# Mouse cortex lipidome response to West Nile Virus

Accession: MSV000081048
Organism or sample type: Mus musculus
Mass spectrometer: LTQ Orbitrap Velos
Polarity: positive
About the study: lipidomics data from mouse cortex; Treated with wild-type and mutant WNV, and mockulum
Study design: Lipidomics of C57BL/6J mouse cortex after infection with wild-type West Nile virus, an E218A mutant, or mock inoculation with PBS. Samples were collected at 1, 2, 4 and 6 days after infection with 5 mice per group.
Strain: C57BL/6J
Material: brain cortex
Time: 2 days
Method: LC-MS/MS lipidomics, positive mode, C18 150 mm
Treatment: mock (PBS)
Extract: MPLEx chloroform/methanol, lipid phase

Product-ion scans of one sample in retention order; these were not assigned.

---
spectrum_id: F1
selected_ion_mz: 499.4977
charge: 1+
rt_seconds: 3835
mz: [311.048,345.278,349.270,359.215,391.185,412.406,415.450,441.212,442.414,480.191,481.504,482.212]
h: [21.5,24.1,35.9,10.7,15.1,13.9,31.4,4.1,32.9,13.3,100.0,23.9]

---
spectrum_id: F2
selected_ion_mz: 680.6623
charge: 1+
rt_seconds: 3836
mz: [239.265,258.308,313.173,314.264,368.363,383.221,407.356,423.399,424.483,539.412,575.407,604.773,607.540,620.699,621.719,622.694,624.488,625.571,635.622,660.671,662.663,663.625]
h: [4.5,2.4,11.7,6.6,2.4,10.1,7.7,11.0,13.8,2.1,2.8,6.0,5.3,2.2,5.6,13.2,5.5,2.3,4.4,2.6,100.0,20.9]

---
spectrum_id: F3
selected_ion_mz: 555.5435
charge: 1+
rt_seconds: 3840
mz: [177.116,251.275,339.112,349.180,428.518,481.537,499.301,500.374,519.540,536.024,537.578]
h: [13.2,21.3,33.5,7.4,12.6,18.1,100.0,33.4,12.9,20.2,23.9]

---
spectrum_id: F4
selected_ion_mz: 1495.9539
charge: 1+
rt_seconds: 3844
mz: [597.439,598.575,600.596,647.989,845.510,847.672,848.592,849.479,871.494,872.526,873.444,874.359,895.503,896.395,897.475,898.660,899.463,921.557,922.484,923.441,1436.717,1478.140]
h: [26.8,29.3,30.2,20.4,18.7,33.9,29.4,27.1,48.7,78.0,64.8,54.3,37.6,67.7,99.4,100.0,32.6,19.6,51.1,52.7,19.0,30.2]

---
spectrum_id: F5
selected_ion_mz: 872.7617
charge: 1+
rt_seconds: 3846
mz: [125.000,184.073,185.076,186.078,284.294,302.305,634.648,652.660]
h: [2.8,100.0,14.7,3.9,5.1,3.3,33.4,3.5]

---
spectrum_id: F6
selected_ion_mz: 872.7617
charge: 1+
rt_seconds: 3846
mz: [184.004,186.177,266.095,275.005,311.135,466.412,504.347,598.638,599.663,620.635,649.687,651.426,665.908,687.680,689.435,739.638,785.983,810.940,814.665,836.786,839.498,854.434]
h: [10.6,5.8,4.2,6.0,11.1,4.3,7.5,100.0,9.9,8.2,4.5,4.2,7.7,9.0,4.7,9.9,4.5,5.4,42.4,31.8,12.5,5.5]

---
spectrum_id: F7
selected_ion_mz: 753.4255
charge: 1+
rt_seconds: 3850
mz: [339.975,361.371,379.370,392.251,736.253]
h: [18.3,33.3,100.0,2.3,36.7]

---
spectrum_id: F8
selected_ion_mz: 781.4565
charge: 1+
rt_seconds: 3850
mz: [495.570,496.221,497.424,498.365,537.021,545.129,600.943,603.560,618.343,622.265,657.372,658.451,661.583,683.799,722.442,724.005,733.984,738.598,762.943,763.934,764.674,779.788]
h: [8.6,12.1,11.6,21.5,6.3,5.3,12.5,8.7,18.9,6.6,12.1,8.6,6.1,14.7,5.8,23.8,12.2,100.0,5.9,35.3,10.0,4.8]

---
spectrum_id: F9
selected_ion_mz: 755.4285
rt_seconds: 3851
mz: [263.284,277.105,305.312,340.117,341.035,341.967,361.414,362.437,379.372,380.468,381.386,392.287,614.688,695.615,696.860,711.558,735.310,736.589,737.591,738.482]
h: [2.7,2.2,2.1,13.5,6.3,15.3,33.4,9.0,100.0,63.2,88.8,3.0,8.3,5.0,5.5,3.1,4.5,8.6,21.6,76.8]

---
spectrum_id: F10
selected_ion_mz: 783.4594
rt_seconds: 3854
mz: [184.017,185.051,392.347,414.224,415.313,471.413,497.289,578.615,600.599,602.749,603.616,605.728,620.801,621.632,642.644,685.523,723.615,724.595,725.645,739.770,740.610,765.536]
h: [34.5,4.8,3.1,5.7,2.5,2.8,2.4,2.1,15.2,4.2,33.8,2.5,4.6,22.4,11.4,2.8,12.4,100.0,2.3,6.4,80.4,9.5]

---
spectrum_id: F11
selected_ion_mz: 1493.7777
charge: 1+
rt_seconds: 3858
mz: [311.323,597.492,623.496,853.573,871.435,872.218,879.395,897.446,921.417]
h: [2.4,21.0,25.0,4.2,91.9,3.0,4.8,100.0,4.1]

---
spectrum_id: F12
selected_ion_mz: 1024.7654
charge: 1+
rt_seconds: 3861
mz: [342.380,390.433,516.212,569.422,589.693,645.538,648.860,682.367,713.392,782.331,844.832,849.467,877.820,926.523,928.969,952.885,977.100,982.005,985.875,1005.976,1007.180,1008.119]
h: [14.2,18.2,33.6,21.2,24.4,17.6,58.0,17.2,37.2,28.0,15.4,15.4,23.4,20.0,16.3,20.1,29.1,18.2,24.4,68.1,100.0,17.7]

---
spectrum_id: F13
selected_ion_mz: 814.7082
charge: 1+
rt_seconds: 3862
mz: [120.966,164.008,184.073,185.077,207.997,396.355,423.379,424.386,425.389,607.551,634.643,651.534,673.515,771.491]
h: [6.1,7.6,100.0,3.3,11.4,2.8,3.8,6.4,5.9,2.1,5.2,5.8,26.5,2.8]

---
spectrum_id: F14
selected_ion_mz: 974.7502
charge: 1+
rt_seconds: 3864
mz: [201.951,330.004,347.120,464.372,554.375,621.963,708.283,717.554,721.298,812.397,835.581,856.146,875.083,918.464,928.664,930.331,948.568,957.114,957.814]
h: [10.2,16.4,31.1,16.9,29.9,26.2,12.4,29.8,18.5,42.9,16.3,28.7,22.7,72.1,85.6,13.1,40.8,100.0,26.7]

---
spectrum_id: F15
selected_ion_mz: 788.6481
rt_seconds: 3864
mz: [184.005,364.339,365.273,366.329,368.303,369.397,391.363,392.305,393.300,394.279,395.363,396.371,397.358,418.386,419.350,420.326,421.356,422.350,425.403,603.596,647.679,770.696]
h: [63.1,6.6,7.3,2.6,5.3,3.9,2.5,67.8,100.0,51.2,17.9,30.1,20.7,2.5,4.9,10.8,16.1,10.0,2.3,11.0,79.3,48.2]

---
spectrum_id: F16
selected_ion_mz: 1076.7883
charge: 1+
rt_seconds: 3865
mz: [426.364,428.332,442.383,450.324,454.360,470.310,499.338,550.387,551.475,568.332,691.619,719.727,748.544,765.556,766.572,791.458,792.689,810.670,893.960,1035.632,1042.282,1076.796]
h: [15.6,3.3,3.5,8.5,6.2,10.2,3.7,8.3,6.8,2.8,3.7,3.9,4.6,13.6,13.7,4.2,3.0,3.3,3.0,3.2,3.3,100.0]

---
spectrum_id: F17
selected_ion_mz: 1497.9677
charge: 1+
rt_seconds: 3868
mz: [597.572,598.633,599.660,600.749,623.593,624.573,625.541,871.593,872.440,873.478,874.498,875.652,880.692,897.524,898.511,899.480,900.479,901.341,924.543,1112.853,1479.314,1480.058]
h: [11.3,14.7,28.9,16.1,16.0,31.8,23.5,20.2,48.3,84.3,56.9,20.4,9.3,39.7,79.7,100.0,47.6,14.7,8.1,9.2,17.8,18.4]

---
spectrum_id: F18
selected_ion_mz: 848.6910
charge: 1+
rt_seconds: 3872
mz: [125.000,184.073,185.077,186.077,848.694]
h: [2.5,93.0,19.3,7.2,100.0]

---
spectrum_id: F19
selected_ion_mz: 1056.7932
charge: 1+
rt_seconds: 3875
mz: [429.245,430.287,431.335,474.454,649.526,651.499,747.585,915.861,958.774,1038.889]
h: [2.4,4.3,2.3,2.4,15.1,100.0,8.7,2.3,2.6,4.3]

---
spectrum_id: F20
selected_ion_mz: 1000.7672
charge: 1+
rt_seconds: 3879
mz: [298.252,342.175,384.236,396.275,607.511,616.720,627.633,644.985,715.219,718.390,761.512,764.460,928.971,959.723,968.861,981.891,983.052,984.875,987.259]
h: [61.2,46.9,50.8,100.0,85.3,61.6,31.5,44.2,59.9,89.6,17.1,82.7,54.9,74.5,48.3,44.9,65.2,70.3,23.6]

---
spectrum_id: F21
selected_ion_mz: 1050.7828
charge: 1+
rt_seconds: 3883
mz: [326.327,399.258,424.409,426.194,440.275,444.342,498.504,526.363,544.449,690.611,725.687,744.470,746.605,764.616,765.425,784.515,867.803,894.917,987.916,991.604,1005.688,1032.917]
h: [9.4,7.5,9.5,8.8,14.7,7.7,16.2,45.9,17.1,13.7,16.9,7.5,38.6,100.0,8.0,9.6,7.5,8.3,24.6,20.6,7.2,34.3]

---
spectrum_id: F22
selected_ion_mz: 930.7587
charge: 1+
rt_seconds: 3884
mz: [312.171,329.345,502.527,549.622,571.607,627.491,630.796,659.618,664.686,673.369,692.550,804.272,841.633,858.869,870.268,894.202,911.971,912.759,914.669]
h: [26.5,55.5,45.7,22.0,18.1,47.4,46.1,57.1,27.6,64.2,68.3,25.6,30.1,28.5,52.7,100.0,92.1,74.3,31.4]

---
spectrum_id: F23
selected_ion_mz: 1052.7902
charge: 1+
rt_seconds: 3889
mz: [98.984,125.000,184.073,185.077,186.077]
h: [2.4,10.7,100.0,16.2,3.8]

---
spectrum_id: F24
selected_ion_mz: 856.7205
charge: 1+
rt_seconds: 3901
mz: [183.914,349.425,371.266,487.508,502.604,586.861,620.611,646.934,650.548,653.463,672.963,674.630,713.165,715.700,732.594,769.646,770.483,797.643,812.881,825.669,838.984,839.844]
h: [6.5,12.6,10.6,8.2,7.2,9.6,13.7,8.6,14.0,7.7,5.9,8.8,12.6,8.2,13.2,7.2,8.9,16.7,27.0,13.4,100.0,22.1]

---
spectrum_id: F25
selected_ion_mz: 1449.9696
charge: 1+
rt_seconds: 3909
mz: [575.581,788.674,797.334,799.568,822.549,824.445,849.662,850.567,851.670,852.552,859.489,871.490,872.566,873.622,874.531,881.389,898.521,899.422,1308.915,1406.922,1431.628,1432.238]
h: [35.2,14.5,12.5,13.9,16.0,26.0,29.8,18.4,19.5,25.2,15.7,13.8,20.6,100.0,75.4,19.7,16.7,23.3,14.8,12.7,38.8,13.5]

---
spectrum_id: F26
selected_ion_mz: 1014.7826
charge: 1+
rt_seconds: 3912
mz: [91.054,93.070,95.085,97.065,105.070,107.085,109.101,117.070,119.085,121.101,131.085,135.116,279.267,282.278,310.310,385.273,514.533,532.544,550.553,612.510,630.520]
h: [4.6,4.7,4.9,2.6,3.0,3.0,2.6,2.1,2.8,3.2,2.7,2.1,3.3,15.9,27.4,3.7,4.2,100.0,2.1,3.8,27.9]

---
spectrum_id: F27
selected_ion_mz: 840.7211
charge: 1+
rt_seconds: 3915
mz: [207.999,231.059,240.231,311.373,356.115,395.450,444.703,530.337,635.658,655.647,660.699,662.772,678.581,699.638,742.561,743.456,753.560,763.384,777.784,781.556,808.512,822.779]
h: [10.9,11.7,9.0,11.7,8.7,13.6,9.1,10.5,14.8,92.9,46.1,18.8,44.9,34.5,35.4,11.8,31.8,18.0,45.0,36.0,16.0,100.0]

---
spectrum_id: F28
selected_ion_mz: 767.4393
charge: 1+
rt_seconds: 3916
mz: [215.269,264.324,287.057,453.352,489.425,511.228,585.642,605.695,626.536,627.852,669.515,687.524,691.820,704.882,749.896]
h: [27.3,57.1,56.4,41.7,17.3,52.4,30.8,70.1,25.8,48.1,100.0,25.7,39.3,10.2,43.4]

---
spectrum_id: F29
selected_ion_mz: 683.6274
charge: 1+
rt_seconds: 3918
mz: [269.163,293.313,311.142,340.913,355.130,383.310,384.337,385.260,387.397,409.344,410.336,429.019,438.428,494.571,522.589,549.623,550.710,577.664,578.640,665.588,666.563,683.626]
h: [7.0,5.6,19.6,19.7,11.8,52.3,58.3,8.6,8.0,35.8,34.9,92.0,5.5,6.0,6.2,5.3,6.9,12.9,100.0,60.9,78.0,41.2]

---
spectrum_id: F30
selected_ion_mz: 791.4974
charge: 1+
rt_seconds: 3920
mz: [264.231,266.306,436.532,607.580,612.591,613.276,614.741,630.678,651.557,652.261,694.693,762.620,774.746,775.404]
h: [38.4,2.1,11.1,3.3,69.7,5.9,8.9,20.3,100.0,6.3,2.1,4.8,9.8,7.3]
